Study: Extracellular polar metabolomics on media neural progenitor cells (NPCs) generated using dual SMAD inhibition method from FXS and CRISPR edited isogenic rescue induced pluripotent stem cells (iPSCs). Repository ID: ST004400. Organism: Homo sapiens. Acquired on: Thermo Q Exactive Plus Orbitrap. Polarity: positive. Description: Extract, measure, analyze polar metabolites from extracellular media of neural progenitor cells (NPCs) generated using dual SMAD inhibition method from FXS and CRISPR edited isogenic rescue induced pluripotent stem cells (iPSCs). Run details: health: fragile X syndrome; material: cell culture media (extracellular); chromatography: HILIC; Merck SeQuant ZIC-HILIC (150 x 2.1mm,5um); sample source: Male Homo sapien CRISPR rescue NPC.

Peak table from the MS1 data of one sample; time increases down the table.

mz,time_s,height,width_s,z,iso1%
219.080,238,1.2e5,19,-,-
126.077,238,9.1e4,93,-,-
312.130,238,6.1e4,10,-,-
91.055,240,4.4e5,6,-,-
144.175,240,1.8e5,20,-,-
138.055,240,1.4e5,56,-,-
234.133,240,1.3e5,37,-,-
128.107,240,6.6e4,34,-,-
284.331,240,6.3e4,22,-,-
140.082,241,3.0e5,93,-,-
125.082,241,1.9e5,117,-,-
155.154,241,1.8e5,22,-,-
193.133,241,1.4e5,133,-,-
365.206,241,1.2e5,93,-,-
416.373,241,1.1e5,53,-,-
696.437,241,1.1e5,17,-,-
405.199,241,9.3e4,70,-,-
203.121,241,7.9e4,36,-,-
428.275,241,7.9e4,16,-,-
211.180,241,6.7e4,13,-,-
223.107,241,6.5e4,11,-,-
177.138,241,6.5e4,42,-,-
154.053,241,5.8e4,16,-,-
146.081,243,4.5e5,173,-,-
131.082,243,1.2e5,136,-,-
122.096,243,6.3e4,17,-,-
257.149,243,6.1e4,9,-,-
196.108,244,7.3e4,11,-,-
332.330,244,6.8e4,14,-,-
91.055,245,3.4e5,6,-,-
163.098,245,1.6e5,94,-,-
247.057,245,1.5e5,46,-,-
257.113,245,7.9e4,52,-,-
119.084,245,7.1e4,19,-,-
156.102,245,6.7e4,42,-,-
169.133,245,6.5e4,50,-,-
127.058,247,2.1e5,86,-,-
208.108,247,9.6e4,44,-,-
275.110,247,8.6e4,53,-,-
319.136,247,7.0e4,29,-,-
214.099,247,7.0e4,26,-,-
251.185,247,6.7e4,16,-,-
122.060,247,6.1e4,10,-,-
212.084,247,4.8e4,16,-,-
162.022,248,1.3e5,24,-,-
225.123,248,8.0e4,63,-,-
119.060,248,6.6e4,53,-,-
240.113,248,5.4e4,7,-,-
111.044,250,6.2e4,23,-,-
208.118,250,6.1e4,11,-,-
213.159,251,7.9e4,11,-,-
257.149,253,6.5e4,16,-,-
326.210,254,2.3e5,19,-,-
140.037,254,1.2e5,17,-,-
174.076,254,8.0e4,13,-,-
161.071,254,6.4e4,17,-,-
101.060,254,5.9e4,22,-,-
147.984,254,5.8e4,9,-,-
133.079,254,4.2e4,16,-,-
267.173,256,2.4e5,19,-,-
260.071,256,2.0e5,21,-,-
200.237,256,9.7e4,47,-,-
437.178,256,9.5e4,24,-,-
170.065,256,5.6e4,13,-,-
421.173,256,4.3e4,7,-,-
74.061,257,3.3e5,183,-,-
343.189,257,2.4e5,20,-,-
97.040,257,1.7e5,16,-,-
118.082,257,1.2e5,103,-,-
266.079,257,9.4e4,14,-,-
206.117,257,8.4e4,59,-,-
235.080,257,7.1e4,27,-,-
143.034,257,6.3e4,16,-,-
270.154,257,5.7e4,13,-,-
176.107,257,5.3e4,16,-,-
148.087,260,1.3e5,90,-,-
140.070,260,1.2e5,16,-,-
309.227,260,6.7e4,46,-,-
206.129,260,5.5e4,11,-,-
290.269,260,4.9e4,13,-,-
112.051,261,3.7e5,21,-,-
185.128,261,1.1e5,147,-,-
258.108,261,7.9e4,11,-,-
138.091,261,6.6e4,26,-,-
130.106,261,5.8e4,17,-,-
230.140,263,2.3e5,156,-,-
142.050,263,1.8e5,97,-,-
154.097,263,1.7e5,77,-,-
178.072,263,1.2e5,69,-,-
312.165,263,1.1e5,21,-,-
165.066,263,1.0e5,90,-,-
189.113,263,1.0e5,103,-,-
230.102,263,7.9e4,31,-,-
239.248,263,7.2e4,11,-,-
172.133,263,6.8e4,10,-,-
198.149,263,6.4e4,21,-,-
310.114,263,5.3e4,20,-,-
167.081,264,2.5e5,62,-,-
112.039,264,1.8e5,96,-,-
180.102,264,1.8e5,24,-,-
114.128,264,9.1e4,87,-,-
220.040,264,8.1e4,39,-,-
481.204,264,7.7e4,20,-,-
166.040,264,7.5e4,13,-,-
167.101,264,7.4e4,70,-,-
154.050,264,6.8e4,44,-,-
179.092,264,6.6e4,23,-,-
178.116,264,6.4e4,10,-,-
504.301,264,5.1e4,16,-,-
143.154,266,3.4e5,33,-,-
111.055,266,3.2e5,113,-,-
134.027,266,2.9e5,10,-,-
173.092,266,1.6e5,73,-,-
168.077,266,7.2e4,24,-,-
88.022,267,1.9e5,29,-,-
130.050,267,1.1e5,29,-,-
112.062,267,1.0e5,14,-,-
112.095,267,7.9e4,29,-,-
137.059,268,2.2e5,53,-,-
134.118,268,1.4e5,33,-,-
200.092,268,1.3e5,70,-,-
160.062,268,8.7e4,99,-,-
423.162,268,8.1e4,20,-,-
145.097,270,3.2e5,133,-,-
165.113,270,2.2e5,99,-,-
174.112,270,1.4e5,84,-,-
248.077,270,7.9e4,54,-,-
183.076,270,7.4e4,29,-,-
177.113,270,7.2e4,31,-,-
251.069,270,6.6e4,9,-,-
160.097,271,2.6e5,19,-,-
217.118,271,1.7e5,16,-,-
264.082,271,1.2e5,11,-,-
128.082,271,1.1e5,64,-,-
462.284,271,1.0e5,34,-,-
221.115,271,9.6e4,14,-,-
177.066,271,7.0e4,20,-,-
103.087,271,6.2e4,40,-,-
184.097,273,4.2e5,20,-,-
90.055,273,3.6e5,17,-,-
110.071,273,3.2e5,149,-,-
143.118,273,2.6e5,13,-,-
194.067,273,1.6e5,51,-,-
152.057,273,1.4e5,34,-,-
175.108,273,1.1e5,27,-,-
258.074,273,8.7e4,21,-,-
164.082,273,8.5e4,50,-,-
348.204,273,8.3e4,26,-,-
206.102,273,7.1e4,23,-,-
210.112,273,7.0e4,43,-,-
186.112,273,5.9e4,14,-,-
150.077,274,2.2e5,50,-,-
154.053,274,1.4e5,16,-,-
149.082,274,1.1e5,96,-,-
223.107,274,7.2e4,31,-,-
146.117,276,3.1e5,31,-,-
137.071,276,2.4e5,124,-,-
135.055,276,7.1e4,6,-,-
101.071,277,2.5e5,109,-,-
203.110,277,1.6e5,20,-,-
118.082,277,1.5e5,51,-,-
140.070,277,1.5e5,11,-,-
162.076,277,8.1e4,49,-,-
230.150,277,7.6e4,26,-,-
179.092,277,6.9e4,9,-,-
240.180,277,6.5e4,11,-,-
212.084,277,6.3e4,17,-,-
275.110,277,5.6e4,14,-,-
149.071,278,3.9e5,151,-,-
152.022,278,2.3e5,19,-,-
231.134,278,2.1e5,71,-,-
107.061,278,1.6e5,156,-,-
227.085,278,1.3e5,21,-,-
119.049,278,7.1e4,13,-,-
126.103,280,5.2e5,52,-,-
136.048,280,2.0e5,14,-,-
175.144,280,1.9e5,20,-,-
227.125,280,7.7e4,6,-,-
193.108,280,7.3e4,34,-,-
195.076,280,6.2e4,30,-,-
258.169,281,2.0e5,13,-,-
100.040,281,7.9e4,17,-,-
207.076,281,5.5e4,26,-,-
255.243,281,5.4e4,11,-,-
198.079,283,4.8e5,50,-,-
97.992,283,1.8e5,103,-,-
115.063,283,1.6e5,16,-,-
182.084,283,1.5e5,59,-,-
179.118,283,1.4e5,70,-,-
117.066,283,1.1e5,40,-,-
210.123,283,9.8e4,62,-,-
115.050,283,8.6e4,106,-,-
187.144,283,6.0e4,39,-,-
143.081,284,3.1e5,164,-,-
141.066,284,2.5e5,146,-,-
218.138,284,2.1e5,19,-,-
182.081,284,1.9e5,19,-,-
99.056,284,1.8e5,166,-,-
237.090,284,1.8e5,23,-,-
118.091,284,1.5e5,94,-,-
